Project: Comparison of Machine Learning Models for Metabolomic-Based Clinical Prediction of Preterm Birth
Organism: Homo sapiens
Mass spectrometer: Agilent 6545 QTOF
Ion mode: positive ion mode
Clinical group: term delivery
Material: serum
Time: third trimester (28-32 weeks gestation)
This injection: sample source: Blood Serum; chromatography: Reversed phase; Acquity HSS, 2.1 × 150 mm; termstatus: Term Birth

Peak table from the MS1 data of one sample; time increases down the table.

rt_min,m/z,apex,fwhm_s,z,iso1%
7.91,601.365,1.1e3,9,-,-
7.91,502.321,5.0e2,12,-,-
7.91,557.338,1.8e3,10,2,58
7.92,359.239,3.0e3,9,1,18
7.92,322.200,1.9e3,3,1,26
7.92,579.853,8.1e2,10,-,-
7.92,344.183,6.1e2,4,-,-
7.92,623.879,5.3e2,11,-,-
7.92,510.834,5.2e2,12,-,-
7.92,513.312,2.4e3,11,2,56
7.92,583.253,9.2e2,4,-,-
7.93,535.827,1.1e3,9,-,-
7.94,295.150,1.1e3,4,-,-
7.94,458.295,5.5e2,13,-,-
7.95,315.213,1.6e3,5,-,-
7.95,309.166,1.3e3,4,-,-
7.95,443.231,1.0e3,3,-,-
7.95,147.030,9.5e2,121,-,-
7.95,219.047,2.9e3,4,1,17
7.95,302.999,2.5e3,4,-,-
7.95,469.788,1.3e3,10,2,33
7.95,633.254,1.0e3,4,1,36
7.95,162.039,1.0e3,4,-,-
7.95,413.135,8.0e2,7,-,-
7.95,125.005,7.4e2,4,-,-
7.96,150.016,3.0e3,4,-,-
7.96,347.040,2.5e3,3,2,39
7.96,180.963,2.1e3,4,-,-
7.96,129.001,1.6e3,4,-,-
7.96,180.012,9.7e2,4,-,-
7.96,259.533,8.2e2,3,-,-
7.96,171.026,7.1e2,5,-,-
7.96,266.520,5.9e2,3,-,-
7.96,179.014,2.3e3,4,2,32
7.96,459.067,1.3e3,4,1,26
7.96,150.513,1.1e3,5,-,-
7.96,319.989,7.9e2,4,-,-
7.96,236.073,7.5e2,6,-,-
7.96,239.020,5.7e2,3,-,-
7.96,456.059,4.9e2,2,-,-
7.97,302.268,2.7e3,4,1,18
7.97,178.013,2.4e3,5,2,24
7.97,491.801,1.4e3,10,-,-
7.97,175.024,8.8e2,5,-,-
7.97,158.519,1.2e3,4,2,30
7.97,404.268,8.2e2,12,-,-
7.98,469.286,2.6e3,10,-,-
7.98,480.307,5.0e2,12,-,-
7.99,425.260,1.9e3,10,1,17
7.99,367.211,1.3e3,5,1,26
7.99,305.167,5.0e2,8,-,-
7.99,250.059,5.0e2,3,-,-
7.99,325.161,5.4e2,7,-,-
8.00,385.220,2.2e3,4,1,22
8.00,212.088,1.0e3,4,-,-
8.00,298.200,5.1e2,3,-,-
8.00,172.169,1.9e3,4,-,-
8.00,379.207,1.1e3,6,-,-
8.01,286.273,3.1e3,4,1,19
8.01,447.775,1.1e3,11,-,-
8.01,425.762,8.8e2,10,-,-
8.01,323.181,5.4e2,17,-,-
8.02,294.203,7.9e2,4,-,-
8.02,403.749,6.6e2,11,-,-
8.02,205.119,6.5e2,4,-,-
8.02,255.158,1.1e3,4,-,-
8.03,251.161,6.0e2,8,-,-
8.04,249.145,1.5e3,11,-,-
8.05,265.104,1.5e3,5,-,-
8.05,381.233,7.2e2,10,2,43
8.05,739.479,5.5e2,9,-,-
8.05,397.182,4.9e2,7,-,-
8.06,272.258,5.4e2,5,-,-
8.07,101.950,1.4e3,130,-,-
8.07,247.129,1.3e3,5,-,-
8.07,261.145,6.2e2,7,-,-
8.07,225.147,5.4e2,4,-,-
8.07,369.187,5.4e2,7,-,-
8.07,695.452,4.9e2,11,-,-
8.07,333.165,5.4e2,8,-,-
8.08,290.143,5.1e2,3,-,-
8.08,275.184,5.0e2,4,-,-
8.08,332.182,9.6e2,4,-,-
8.09,209.153,1.3e3,4,-,-
8.10,289.140,3.2e3,3,-,-
8.10,358.293,6.7e2,4,-,-
8.10,461.270,6.6e2,9,-,-
8.11,353.192,1.2e3,7,-,-
8.11,311.182,9.2e2,4,-,-
8.11,454.263,5.2e2,11,-,-
8.11,307.187,3.0e3,4,1,15
8.11,261.109,5.4e2,4,-,-
8.12,178.123,8.9e2,5,-,-
8.12,349.161,7.8e2,4,-,-
8.12,212.088,5.1e2,4,-,-
8.12,221.150,3.3e3,4,1,14
8.12,61.007,8.7e2,117,-,-
8.12,417.244,7.8e2,8,-,-
8.13,96.960,7.6e2,129,-,-
8.14,425.213,1.7e3,4,1,22
8.15,330.166,6.4e2,4,-,-
8.15,265.103,2.8e3,4,1,14
8.16,401.249,5.5e2,6,-,-
8.16,286.273,2.2e3,4,1,15
8.17,233.114,1.0e3,4,-,-
8.17,305.171,6.7e2,10,-,-
8.18,337.161,5.1e2,6,-,-
8.18,369.223,3.4e3,4,1,22
8.19,299.181,1.7e3,4,1,21
8.19,393.187,6.8e2,4,-,-
8.20,257.070,5.4e2,3,-,-
8.21,379.207,1.0e3,3,-,-
8.21,414.298,9.1e2,4,-,-
8.21,450.319,8.1e2,3,-,-
8.21,457.271,5.2e2,10,-,-
8.21,302.304,1.7e3,5,1,22
8.21,472.301,1.6e3,3,1,26
8.21,373.218,8.2e2,4,-,-
8.21,285.064,6.7e2,4,-,-
8.21,432.309,5.3e2,4,-,-
8.22,219.135,6.3e2,6,-,-
8.22,630.385,9.6e2,9,-,-
8.22,439.192,8.6e2,3,-,-
8.22,652.399,6.4e2,10,-,-
8.23,299.146,8.2e2,5,-,-
8.23,179.143,5.7e2,4,-,-
8.23,347.265,5.6e2,3,-,-
8.23,608.874,7.8e2,9,-,-
8.24,240.120,8.4e2,5,-,-
8.24,630.887,6.0e2,12,-,-
8.24,215.104,6.3e2,4,-,-
8.24,255.098,5.4e2,3,-,-
8.26,253.140,2.2e3,4,1,17
8.26,275.122,1.2e3,4,-,-
8.26,196.591,5.8e2,3,-,-
8.26,248.162,5.0e2,3,-,-
8.26,608.372,1.4e3,10,1,21
8.26,213.148,1.3e3,4,-,-
8.26,155.570,1.2e3,4,-,-
8.26,586.861,9.6e2,11,2,36
8.26,176.142,5.2e2,3,-,-
8.27,387.179,2.1e3,4,1,24
8.27,404.205,1.4e3,4,-,-
8.27,309.130,6.3e2,5,-,-
8.27,425.134,1.6e3,4,-,-
8.27,432.237,1.1e3,3,1,28
8.28,564.346,1.9e3,10,-,-
8.28,586.359,1.5e3,11,1,22
8.28,142.976,1.2e3,120,-,-
8.28,189.090,9.0e2,4,-,-
8.28,349.161,7.5e2,5,-,-
8.29,207.135,1.1e3,4,-,-
8.29,440.265,5.6e2,13,-,-
8.29,462.278,5.1e2,26,-,-
8.29,405.187,1.2e3,4,1,24
8.29,564.848,1.1e3,10,-,-
8.30,542.835,1.1e3,11,-,-
8.30,396.239,8.0e2,13,-,-
8.30,259.129,7.0e2,8,-,-
8.30,291.205,6.2e2,4,-,-
8.31,285.205,3.1e3,3,1,15
8.31,335.182,2.7e3,5,1,19
8.31,303.216,2.7e3,3,1,18
8.31,191.598,1.2e3,4,-,-
8.31,341.165,5.5e2,4,-,-
8.32,125.986,3.1e3,131,-,-
8.32,347.180,9.5e2,6,-,-
8.32,171.085,7.7e2,4,-,-
8.32,542.333,2.0e3,11,1,27
8.32,343.186,5.7e2,35,-,-
8.33,374.226,6.5e2,13,2,46
8.33,280.189,6.2e2,5,-,-
8.33,379.171,5.0e2,6,-,-
8.34,520.320,1.9e3,10,2,60
8.34,418.252,6.1e2,15,-,-
8.34,393.187,1.1e3,5,-,-
8.34,126.075,6.2e2,4,-,-
8.34,517.843,5.5e2,11,-,-
8.35,198.185,3.0e3,3,1,11
8.36,407.202,1.0e3,10,-,-
8.36,160.956,6.7e2,86,-,-
8.36,498.307,2.0e3,11,2,52
8.37,235.130,5.4e2,6,-,-
8.37,254.120,1.9e3,4,1,18
8.37,476.294,1.7e3,11,2,54
8.37,637.411,1.7e3,11,-,-
8.37,495.829,5.1e2,11,-,-
8.38,251.162,9.4e2,4,-,-
8.38,291.155,6.5e2,6,-,-
8.39,369.225,2.6e3,3,1,19
8.39,351.215,1.9e3,4,1,29
8.39,255.156,1.4e3,3,-,-
8.39,594.387,5.6e2,15,-,-
8.39,204.090,2.2e3,3,2,26
8.39,311.145,1.6e3,6,-,-
8.39,275.160,1.2e3,12,-,-
8.39,386.252,1.1e3,3,-,-
8.39,341.119,6.5e2,4,-,-
8.39,225.147,5.9e2,5,-,-
8.40,333.166,3.2e3,4,1,19
